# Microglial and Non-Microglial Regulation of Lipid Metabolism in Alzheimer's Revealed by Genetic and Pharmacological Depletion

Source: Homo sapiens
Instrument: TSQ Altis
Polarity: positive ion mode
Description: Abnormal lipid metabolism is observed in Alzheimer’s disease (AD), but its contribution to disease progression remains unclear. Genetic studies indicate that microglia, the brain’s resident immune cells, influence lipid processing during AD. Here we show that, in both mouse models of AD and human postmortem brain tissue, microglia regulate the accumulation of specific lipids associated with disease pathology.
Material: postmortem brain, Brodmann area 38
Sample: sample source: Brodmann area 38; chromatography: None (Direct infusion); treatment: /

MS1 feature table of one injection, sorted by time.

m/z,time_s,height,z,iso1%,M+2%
714.0,366,3.2e5,-,-,-
707.3,366,2.7e5,-,-,-
890.5,366,2.7e5,-,-,-
973.7,366,2.5e5,-,-,-
667.5,366,2.5e5,-,-,-
972.8,366,2.4e5,-,-,-
904.9,367,4.5e5,-,-,-
645.1,367,3.0e5,-,-,-
714.4,367,3.0e5,-,-,-
967.5,367,3.0e5,-,-,-
873.0,367,2.8e5,1,78,-
688.6,367,2.6e5,-,-,-
940.8,367,2.6e5,1,82,-
641.7,367,2.4e5,-,-,-
893.2,368,5.1e5,-,-,-
730.7,368,3.7e5,-,-,-
749.2,368,3.5e5,-,-,-
733.1,368,3.5e5,-,-,-
743.6,368,3.4e5,-,-,-
636.9,368,3.2e5,-,-,-
892.2,368,3.2e5,-,-,-
689.1,368,3.1e5,-,-,-
700.6,368,3.1e5,-,-,-
663.0,368,3.0e5,-,-,-
671.3,368,3.0e5,-,-,-
613.2,368,2.6e5,-,-,-
685.8,368,2.5e5,-,-,-
958.8,368,2.4e5,-,-,-
913.9,369,7.1e5,-,-,-
912.8,369,5.1e5,-,-,-
750.7,369,4.3e5,-,-,-
911.9,369,3.0e5,-,-,-
827.0,369,2.9e5,-,-,-
906.7,369,2.7e5,1,85,-
714.8,369,2.6e5,-,-,-
617.1,369,2.5e5,-,-,-
618.1,369,2.5e5,-,-,-
623.4,369,2.4e5,-,-,-
640.1,369,2.4e5,-,-,-
629.5,370,4.7e5,-,-,-
